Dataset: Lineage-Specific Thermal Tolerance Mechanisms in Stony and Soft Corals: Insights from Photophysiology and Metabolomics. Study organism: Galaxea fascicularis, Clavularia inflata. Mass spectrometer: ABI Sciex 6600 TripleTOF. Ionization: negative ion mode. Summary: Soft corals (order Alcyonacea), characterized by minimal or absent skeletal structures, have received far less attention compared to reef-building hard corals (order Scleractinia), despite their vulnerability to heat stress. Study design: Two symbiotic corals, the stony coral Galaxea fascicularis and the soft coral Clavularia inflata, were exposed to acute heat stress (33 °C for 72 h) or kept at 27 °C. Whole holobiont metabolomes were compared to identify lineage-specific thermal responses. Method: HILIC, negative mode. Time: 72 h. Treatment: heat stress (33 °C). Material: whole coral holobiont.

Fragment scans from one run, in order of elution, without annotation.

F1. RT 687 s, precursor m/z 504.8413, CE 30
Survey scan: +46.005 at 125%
146.9652 <100>  383.8535 <88>  401.8540 <60>  486.8282 <33>  194.8988 <31>  424.8192 <31>  116.9269 <16>

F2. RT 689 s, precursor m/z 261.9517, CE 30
61.9888 <100>  118.9309 <31>  117.9219 <31>  116.9285 <27>  176.0079 <19>  41.9986 <6>  45.9936 <5>

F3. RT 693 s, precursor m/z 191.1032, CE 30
59.0121 <100>  120.9719 <82>  94.0310 <72>  91.0317 <71>  71.0127 <63>  107.0502 <58>  148.0248 <45>  147.0022 <45>  121.0275 <41>  61.9896 <37>  55.0227 <28>  147.0149 <23>  83.0150 <17>  66.0069 <15>

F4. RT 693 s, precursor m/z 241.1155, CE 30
225.0313 <100>  157.1195 <50>  116.9315 <40>  178.8951 <40>  61.9876 <37>  109.0669 <36>  223.0196 <29>  176.8948 <26>  149.0064 <24>  225.0199 <22>  59.0169 <8>  41.9992 <6>

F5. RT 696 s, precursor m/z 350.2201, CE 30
265.1463 <100>  350.2195 <24>  96.9597 <8>  61.9892 <2>  266.1512 <2>

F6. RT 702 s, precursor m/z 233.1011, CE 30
196.9010 <100>  214.9138 <86>  154.9479 <31>  136.9374 <10>  61.9892 <9>  81.0339 <7>  83.0513 <6>  134.0241 <4>  76.9681 <3>  118.0289 <3>

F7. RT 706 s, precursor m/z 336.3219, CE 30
336.3253 <100>  41.9990 <52>  61.9886 <40>  240.9622 <36>  242.8584 <35>  241.1775 <35>  245.1260 <27>  240.2793 <26>  239.9945 <26>  244.9108 <9>  59.0137 <9>

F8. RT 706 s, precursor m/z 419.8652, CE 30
383.8543 <100>  146.9669 <92>  61.9888 <87>  383.8296 <59>  401.8611 <52>  194.9065 <48>  116.9276 <40>  142.9337 <36>  148.9693 <29>  298.8812 <22>  141.9263 <15>  121.9408 <14>  265.1522 <7>  119.0158 <5>  59.0121 <3>

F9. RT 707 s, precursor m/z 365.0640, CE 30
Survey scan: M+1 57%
248.9818 <100>  265.1456 <67>  283.2737 <66>  194.9196 <54>  59.0141 <53>  194.9035 <46>  100.9301 <42>  116.9288 <40>  176.8950 <40>  180.8964 <36>  61.9883 <34>  146.9709 <21>  255.2334 <21>  332.9047 <16>  116.9208 <14>

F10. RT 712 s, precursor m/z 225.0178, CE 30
59.0143 <100>  153.1268 <49>  149.0046 <11>  208.9773 <10>  129.0900 <9>  139.9985 <8>  61.9888 <6>  68.9989 <5>  118.9395 <4>  57.9764 <3>  151.0166 <3>  143.1075 <3>  96.9580 <2>  182.0765 <2>  41.0028 <2>  74.9925 <2>  68.0172 <2>

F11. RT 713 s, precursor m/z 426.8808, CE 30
59.0148 <100>  116.9284 <94>  61.9881 <62>  390.8979 <62>  390.8650 <60>  60.9937 <29>  352.8531 <14>

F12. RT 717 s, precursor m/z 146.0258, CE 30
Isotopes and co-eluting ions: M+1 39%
61.9889 <100>  41.9986 <4>  146.0247 <4>  101.9234 <4>  84.0069 <2>
